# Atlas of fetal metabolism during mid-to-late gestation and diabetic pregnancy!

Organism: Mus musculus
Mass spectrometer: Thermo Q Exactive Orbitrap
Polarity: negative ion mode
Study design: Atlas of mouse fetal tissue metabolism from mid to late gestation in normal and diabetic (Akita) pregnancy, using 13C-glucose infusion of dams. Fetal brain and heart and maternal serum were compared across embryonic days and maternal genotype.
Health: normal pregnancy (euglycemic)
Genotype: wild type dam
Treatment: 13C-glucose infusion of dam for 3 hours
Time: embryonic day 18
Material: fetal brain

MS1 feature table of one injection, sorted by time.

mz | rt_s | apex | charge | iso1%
894.5796 | 89 | 9.7e4 | - | -
716.5188 | 89 | 9.2e4 | - | -
313.0769 | 89 | 8.9e4 | - | -
353.2137 | 89 | 8.5e4 | - | -
814.5194 | 89 | 7.9e4 | 1 | 81
421.2239 | 89 | 7.9e4 | - | -
323.1670 | 89 | 6.5e4 | - | -
362.2351 | 89 | 6.2e4 | - | -
297.2777 | 89 | 6.1e4 | - | -
183.0093 | 89 | 5.9e4 | - | -
353.1983 | 89 | 5.3e4 | - | -
90.9516 | 89 | 4.3e4 | - | -
305.2466 | 92 | 1.9e5 | - | -
267.0907 | 92 | 1.5e5 | - | -
892.5657 | 92 | 1.4e5 | - | -
267.2315 | 92 | 1.3e5 | - | -
88.0610 | 92 | 1.3e5 | - | -
342.2456 | 92 | 1.2e5 | - | -
485.3944 | 92 | 1.1e5 | - | -
341.2678 | 92 | 9.8e4 | - | -
227.1518 | 92 | 8.2e4 | - | -
391.2462 | 92 | 8.1e4 | - | -
336.3253 | 92 | 8.0e4 | - | -
295.1215 | 92 | 7.8e4 | - | -
373.1671 | 92 | 7.4e4 | - | -
345.1272 | 92 | 6.5e4 | - | -
250.1431 | 92 | 6.0e4 | - | -
269.0884 | 92 | 6.0e4 | - | -
70.8157 | 92 | 5.3e4 | - | -
91.2870 | 92 | 4.8e4 | - | -
248.0787 | 95 | 2.0e5 | - | -
255.2786 | 95 | 1.9e5 | - | -
255.1888 | 95 | 1.9e5 | - | -
298.2366 | 95 | 1.7e5 | - | -
280.2278 | 95 | 1.7e5 | - | -
271.2260 | 95 | 1.6e5 | - | -
357.2987 | 95 | 1.5e5 | - | -
285.2205 | 95 | 1.5e5 | - | -
225.1843 | 95 | 1.4e5 | - | -
299.2568 | 95 | 1.4e5 | - | -
351.2188 | 95 | 1.4e5 | - | -
280.3015 | 95 | 1.3e5 | - | -
763.5565 | 95 | 1.3e5 | - | -
239.1998 | 95 | 1.1e5 | - | -
421.1525 | 95 | 9.9e4 | - | -
431.1353 | 95 | 8.9e4 | - | -
70.3166 | 95 | 8.7e4 | - | -
838.5192 | 95 | 8.1e4 | - | -
313.2364 | 95 | 7.9e4 | - | -
91.1755 | 95 | 7.4e4 | - | -
182.9346 | 95 | 6.4e4 | - | -
166.0485 | 95 | 5.8e4 | - | -
463.1628 | 95 | 5.8e4 | - | -
91.2425 | 95 | 5.3e4 | - | -
91.1743 | 95 | 4.2e4 | - | -
341.2418 | 98 | 2.1e5 | - | -
326.2676 | 98 | 2.0e5 | - | -
281.2795 | 98 | 1.8e5 | - | -
341.2784 | 98 | 1.7e5 | - | -
255.2457 | 98 | 1.7e5 | - | -
322.2366 | 98 | 1.6e5 | - | -
738.4884 | 98 | 1.4e5 | 1 | 38
211.1321 | 98 | 1.2e5 | - | -
412.1868 | 98 | 1.1e5 | - | -
307.2739 | 98 | 1.1e5 | - | -
329.2674 | 98 | 1.0e5 | - | -
291.1224 | 98 | 8.7e4 | - | -
865.5376 | 98 | 8.1e4 | - | -
241.1797 | 98 | 7.6e4 | - | -
524.2951 | 98 | 7.4e4 | - | -
197.1528 | 98 | 7.3e4 | - | -
199.1321 | 98 | 7.2e4 | - | -
252.2314 | 98 | 6.8e4 | - | -
88.0598 | 98 | 6.2e4 | - | -
88.1723 | 98 | 6.0e4 | - | -
280.1950 | 101 | 2.0e5 | - | -
265.1065 | 101 | 1.2e5 | - | -
619.2845 | 101 | 1.1e5 | - | -
323.2681 | 101 | 9.4e4 | - | -
599.3162 | 101 | 9.3e4 | - | -
269.1381 | 101 | 9.3e4 | - | -
823.5760 | 101 | 8.1e4 | - | -
568.2645 | 101 | 7.7e4 | - | -
401.1575 | 101 | 7.7e4 | - | -
308.2578 | 101 | 7.2e4 | - | -
210.1481 | 101 | 6.8e4 | - | -
156.1011 | 101 | 6.8e4 | - | -
213.1478 | 101 | 6.5e4 | - | -
255.1239 | 101 | 6.4e4 | - | -
340.2834 | 101 | 5.9e4 | - | -
155.1057 | 104 | 1.8e5 | - | -
436.2800 | 104 | 1.8e5 | - | -
306.2051 | 104 | 1.6e5 | - | -
500.2750 | 104 | 1.2e5 | 1 | 33
324.2160 | 104 | 9.1e4 | - | -
182.9696 | 104 | 8.2e4 | - | -
290.2106 | 104 | 7.9e4 | - | -
343.1886 | 104 | 5.7e4 | - | -
346.2130 | 104 | 5.5e4 | - | -
243.1583 | 107 | 1.1e5 | - | -
184.1324 | 107 | 8.8e4 | - | -
307.2097 | 107 | 6.2e4 | - | -
99.0433 | 107 | 5.0e4 | - | -
893.5691 | 107 | 4.9e4 | - | -
722.5089 | 107 | 3.9e4 | - | -
280.2054 | 110 | 1.8e5 | - | -
141.0902 | 110 | 1.7e5 | - | -
465.1414 | 110 | 1.5e5 | - | -
243.1695 | 110 | 1.3e5 | - | -
257.1379 | 110 | 1.1e5 | - | -
185.1163 | 110 | 1.1e5 | - | -
143.0694 | 110 | 1.1e5 | - | -
213.0135 | 110 | 1.1e5 | - | -
435.2488 | 110 | 5.6e4 | - | -
200.0910 | 110 | 4.8e4 | - | -
155.0694 | 110 | 3.9e4 | - | -
528.2904 | 113 | 2.1e5 | 1 | 27
130.0935 | 113 | 2.0e5 | - | -
409.2333 | 113 | 1.7e5 | - | -
514.2809 | 113 | 1.6e5 | - | -
377.2667 | 113 | 9.9e4 | - | -
187.1320 | 113 | 9.9e4 | - | -
345.2048 | 113 | 9.6e4 | - | -
213.1116 | 113 | 7.9e4 | - | -
259.1533 | 113 | 5.2e4 | - | -
171.1007 | 116 | 2.0e5 | - | -
229.1539 | 116 | 1.8e5 | - | -
280.1413 | 116 | 1.7e5 | - | -
917.4729 | 116 | 1.5e5 | 2 | 79
226.1432 | 116 | 1.4e5 | - | -
173.1165 | 116 | 1.3e5 | - | -
127.0745 | 116 | 1.2e5 | - | -
145.0850 | 116 | 1.0e5 | - | -
188.0369 | 116 | 9.4e4 | - | -
280.1320 | 116 | 7.8e4 | - | -
222.0423 | 116 | 7.7e4 | - | -
241.1062 | 116 | 7.2e4 | - | -
916.9663 | 116 | 4.9e4 | - | -
197.0800 | 116 | 4.2e4 | - | -
239.0908 | 116 | 3.6e4 | - | -
186.0753 | 116 | 3.3e4 | - | -
278.1052 | 119 | 1.9e5 | - | -
157.0850 | 119 | 1.9e5 | - | -
238.1260 | 119 | 1.8e5 | - | -
201.1113 | 119 | 1.7e5 | - | -
189.1113 | 119 | 1.5e5 | - | -
172.1324 | 119 | 1.4e5 | - | -
214.1429 | 119 | 1.3e5 | - | -
187.0955 | 119 | 1.0e5 | - | -
200.1273 | 119 | 8.7e4 | - | -
243.1219 | 119 | 7.9e4 | - | -
169.0852 | 119 | 7.8e4 | - | -
218.0475 | 119 | 7.8e4 | - | -
149.0588 | 119 | 7.2e4 | - | -
175.0957 | 119 | 6.9e4 | - | -
233.1012 | 119 | 6.8e4 | - | -
170.0804 | 119 | 5.9e4 | - | -
165.0902 | 119 | 5.9e4 | - | -
185.0799 | 119 | 5.7e4 | - | -
211.0957 | 119 | 5.6e4 | - | -
227.0909 | 119 | 5.4e4 | - | -
205.1064 | 119 | 5.3e4 | - | -
184.0961 | 119 | 4.9e4 | - | -
93.0328 | 119 | 4.9e4 | - | -
152.0697 | 119 | 4.7e4 | - | -
229.1065 | 119 | 4.5e4 | - | -
213.0757 | 119 | 4.4e4 | - | -
240.1222 | 119 | 4.0e4 | - | -
172.0960 | 122 | 1.8e5 | - | -
248.0945 | 122 | 1.7e5 | - | -
159.0643 | 122 | 1.5e5 | - | -
116.9266 | 122 | 1.5e5 | - | -
173.0800 | 122 | 1.4e5 | - | -
201.1226 | 122 | 1.2e5 | - | -
226.1068 | 122 | 1.0e5 | - | -
216.1223 | 122 | 7.3e4 | - | -
227.1382 | 122 | 7.1e4 | - | -
215.0907 | 122 | 7.0e4 | - | -
215.1384 | 122 | 6.5e4 | - | -
299.1120 | 122 | 6.0e4 | - | -
201.0750 | 122 | 5.6e4 | - | -
237.0420 | 122 | 5.2e4 | - | -
243.0856 | 122 | 3.9e4 | - | -
188.0910 | 125 | 1.5e5 | - | -
140.0698 | 125 | 7.6e4 | - | -
184.0596 | 125 | 7.1e4 | - | -
157.0486 | 125 | 6.6e4 | - | -
139.0051 | 125 | 5.5e4 | - | -
156.0647 | 125 | 5.2e4 | - | -
249.0865 | 125 | 3.1e4 | - | -
229.0701 | 125 | 2.3e4 | - | -
118.0490 | 128 | 6.7e4 | - | -
184.9657 | 128 | 5.3e4 | - | -
167.0518 | 128 | 3.2e4 | - | -
203.0908 | 128 | 2.9e4 | - | -
192.1012 | 128 | 1.6e4 | - | -
179.0096 | 132 | 2.0e5 | - | -
237.0898 | 132 | 1.1e5 | - | -
242.0055 | 132 | 9.2e4 | - | -
182.9536 | 132 | 7.2e4 | - | -
206.0206 | 132 | 4.7e4 | - | -
231.1333 | 132 | 4.4e4 | - | -
214.9864 | 132 | 3.7e4 | - | -
161.0801 | 132 | 1.9e4 | - | -
246.9598 | 132 | 1.9e4 | - | -
268.0696 | 132 | 1.6e4 | - | -
141.0538 | 132 | 1.5e4 | - | -
91.0203 | 134 | 2.1e5 | - | -
178.0491 | 134 | 1.5e5 | - | -
106.9419 | 134 | 5.1e4 | - | -
103.9184 | 134 | 4.4e4 | - | -
296.0803 | 138 | 7.8e4 | - | -
232.1173 | 138 | 4.3e4 | - | -
166.9554 | 138 | 3.3e4 | - | -
149.0259 | 138 | 3.2e4 | - | -
188.0332 | 138 | 3.2e4 | - | -
166.0590 | 138 | 2.2e4 | - | -
166.0208 | 138 | 2.2e4 | - | -
206.1378 | 138 | 2.0e4 | - | -
94.9912 | 138 | 1.8e4 | - | -
86.0230 | 138 | 1.6e4 | - | -
230.9844 | 138 | 1.3e4 | - | -
182.9540 | 141 | 7.4e4 | - | -
121.0236 | 141 | 7.2e4 | - | -
121.0313 | 141 | 5.4e4 | - | -
121.0457 | 141 | 4.1e4 | - | -
166.0448 | 141 | 2.6e4 | - | -
77.0377 | 141 | 2.6e4 | - | -
182.9954 | 141 | 2.4e4 | - | -
121.0170 | 141 | 2.1e4 | - | -
121.0419 | 144 | 9.6e4 | - | -
121.0230 | 144 | 8.8e4 | - | -
184.9506 | 144 | 2.4e4 | - | -
160.9475 | 144 | 1.3e4 | - | -
176.0368 | 147 | 1.9e5 | 1 | 12
188.9844 | 147 | 1.4e5 | - | -
142.9555 | 147 | 5.9e4 | - | -
277.0580 | 147 | 5.9e4 | - | -
127.0494 | 147 | 3.4e4 | - | -
183.0644 | 147 | 3.1e4 | - | -
204.9115 | 147 | 3.0e4 | - | -
279.0551 | 147 | 2.2e4 | - | -
144.9526 | 147 | 1.8e4 | - | -
361.0438 | 147 | 1.5e4 | - | -
327.9831 | 147 | 1.3e4 | - | -
304.0768 | 150 | 8.2e4 | 1 | 16
123.9002 | 150 | 7.8e4 | - | -
377.1398 | 150 | 6.6e4 | - | -
114.9344 | 150 | 6.5e4 | - | -
411.1860 | 150 | 5.9e4 | 1 | 27
188.9375 | 150 | 5.7e4 | - | -
132.8659 | 150 | 5.1e4 | - | -
146.0262 | 150 | 4.1e4 | - | -
116.9326 | 150 | 3.3e4 | - | -
120.9918 | 150 | 3.1e4 | - | -
107.9323 | 150 | 2.3e4 | - | -
134.8632 | 150 | 2.2e4 | - | -
263.0632 | 150 | 2.2e4 | - | -
316.0429 | 150 | 2.1e4 | - | -
168.0564 | 150 | 2.1e4 | - | -
479.2114 | 150 | 1.6e4 | - | -
285.0711 | 150 | 1.6e4 | - | -
136.8612 | 150 | 1.6e4 | - | -
144.0435 | 150 | 1.4e4 | - | -
418.1264 | 150 | 9.7e3 | - | -
137.9848 | 150 | 9.6e3 | - | -
121.0386 | 154 | 1.5e5 | - | -
130.9293 | 154 | 9.0e4 | - | -
132.9274 | 154 | 3.9e4 | - | -
121.0090 | 154 | 2.0e4 | - | -
138.9856 | 154 | 1.7e4 | - | -
452.1679 | 154 | 1.7e4 | - | -
133.0851 | 154 | 1.2e4 | - | -
171.9584 | 154 | 9.6e3 | - | -
121.0432 | 157 | 5.7e4 | - | -
105.9341 | 157 | 5.3e4 | - | -
121.0143 | 157 | 4.6e4 | - | -
121.0627 | 157 | 3.7e4 | - | -
125.8983 | 157 | 2.8e4 | - | -
421.1660 | 157 | 2.6e4 | - | -
121.0356 | 157 | 2.3e4 | - | -
276.0530 | 157 | 1.6e4 | - | -
244.9039 | 157 | 1.2e4 | - | -
325.0633 | 157 | 1.2e4 | - | -
237.1326 | 157 | 1.1e4 | - | -
96.9909 | 157 | 1.1e4 | - | -
74.9921 | 157 | 9.1e3 | - | -
290.0274 | 160 | 5.7e4 | - | -
272.0170 | 160 | 4.4e4 | - | -
355.0956 | 160 | 4.3e4 | - | -
217.1064 | 160 | 3.5e4 | - | -
183.0274 | 160 | 3.5e4 | - | -
121.0191 | 160 | 2.2e4 | - | -
436.0999 | 160 | 1.7e4 | - | -
210.0059 | 160 | 1.7e4 | - | -
140.9637 | 160 | 1.6e4 | - | -
114.9561 | 160 | 1.4e4 | - | -
231.0758 | 160 | 1.2e4 | - | -
151.0493 | 163 | 1.4e5 | - | -
184.9660 | 163 | 6.0e4 | - | -
197.0211 | 163 | 5.7e4 | - | -
137.0337 | 163 | 4.9e4 | - | -
194.9041 | 163 | 2.6e4 | - | -
242.9810 | 163 | 2.3e4 | - | -
206.9480 | 163 | 2.1e4 | - | -
209.0886 | 163 | 2.0e4 | - | -
278.1128 | 163 | 1.8e4 | - | -
377.9805 | 163 | 1.7e4 | - | -
253.0789 | 163 | 1.6e4 | - | -
380.1837 | 163 | 1.2e4 | - | -
122.0704 | 163 | 1.1e4 | - | -
206.0449 | 166 | 1.9e5 | 1 | 6
250.0350 | 166 | 1.6e5 | - | -
172.9560 | 166 | 1.3e5 | - | -
177.0209 | 166 | 1.0e5 | - | -
122.9657 | 166 | 8.8e4 | - | -
151.0051 | 166 | 5.2e4 | - | -
187.1068 | 166 | 4.8e4 | - | -
312.0092 | 166 | 4.6e4 | - | -
116.9577 | 166 | 4.5e4 | - | -
253.0847 | 166 | 4.0e4 | - | -
228.9300 | 166 | 2.9e4 | - | -
138.9396 | 166 | 2.2e4 | - | -
175.0594 | 166 | 1.9e4 | - | -
156.9413 | 166 | 1.6e4 | - | -
277.1177 | 166 | 1.4e4 | - | -
255.0462 | 166 | 1.3e4 | - | -
111.0433 | 166 | 1.2e4 | - | -
262.1433 | 166 | 1.2e4 | - | -
174.9528 | 166 | 1.2e4 | - | -
288.0561 | 166 | 1.1e4 | - | -
189.0942 | 166 | 9.0e3 | - | -
113.0338 | 170 | 1.4e5 | - | -
217.1175 | 170 | 1.0e5 | - | -
215.0454 | 170 | 4.3e4 | - | -
199.0164 | 170 | 3.1e4 | - | -
166.0450 | 170 | 3.1e4 | - | -
210.0787 | 170 | 2.9e4 | - | -
182.9448 | 170 | 2.3e4 | - | -
258.1444 | 170 | 2.0e4 | - | -
138.0541 | 170 | 1.9e4 | - | -
100.0208 | 170 | 1.7e4 | - | -
154.9454 | 170 | 1.6e4 | - | -
173.9557 | 170 | 1.6e4 | - | -
358.1396 | 170 | 1.2e4 | - | -
140.9762 | 173 | 3.6e4 | - | -
167.0442 | 173 | 2.6e4 | - | -
168.9976 | 173 | 1.4e4 | - | -
232.9230 | 173 | 1.4e4 | - | -
164.0278 | 173 | 1.4e4 | - | -
116.0416 | 173 | 1.3e4 | - | -
229.1428 | 173 | 1.1e4 | - | -
222.0190 | 173 | 9.6e3 | - | -
162.0211 | 176 | 8.6e4 | - | -
217.0020 | 176 | 7.8e4 | - | -
223.0740 | 176 | 3.6e4 | - | -
192.0316 | 176 | 2.6e4 | - | -
152.0445 | 176 | 1.7e4 | - | -
160.0959 | 176 | 1.7e4 | - | -
119.0695 | 176 | 1.6e4 | - | -
186.1482 | 176 | 1.5e4 | - | -
410.0395 | 176 | 1.3e4 | - | -
210.0424 | 176 | 1.2e4 | - | -
203.0542 | 176 | 1.2e4 | - | -
361.1481 | 176 | 9.9e3 | - | -
287.9907 | 176 | 9.8e3 | - | -
97.0277 | 176 | 9.7e3 | - | -
133.9898 | 179 | 9.0e4 | - | -
290.0612 | 179 | 6.4e4 | - | -
197.9614 | 179 | 4.3e4 | - | -
183.0295 | 179 | 3.5e4 | - | -
263.0424 | 179 | 3.1e4 | - | -
252.0859 | 179 | 2.8e4 | - | -
220.9343 | 179 | 2.6e4 | - | -
215.1020 | 179 | 2.6e4 | - | -
164.9844 | 179 | 2.4e4 | - | -
218.9991 | 179 | 2.2e4 | - | -
284.0871 | 179 | 1.8e4 | - | -
160.0231 | 179 | 1.4e4 | - | -
465.1961 | 179 | 1.2e4 | - | -
89.0501 | 179 | 1.2e4 | - | -
234.1563 | 179 | 8.5e3 | - | -
85.0026 | 179 | 8.5e3 | - | -
227.0655 | 183 | 1.9e5 | 1 | 11
222.0754 | 183 | 4.0e4 | - | -
397.1702 | 183 | 3.6e4 | - | -
182.9291 | 183 | 3.0e4 | - | -
182.9732 | 183 | 2.6e4 | - | -
460.1909 | 183 | 2.6e4 | - | -
158.0441 | 183 | 2.4e4 | - | -
249.0478 | 183 | 2.4e4 | - | -
184.9514 | 183 | 2.3e4 | - | -
438.1523 | 183 | 1.8e4 | - | -
199.9586 | 183 | 1.6e4 | - | -
399.1213 | 183 | 1.2e4 | - | -
311.0479 | 183 | 1.1e4 | - | -
139.9736 | 183 | 1.1e4 | - | -
96.9830 | 183 | 1.1e4 | - | -
470.0054 | 183 | 9.6e3 | - | -
446.1751 | 186 | 1.5e5 | 1 | 21
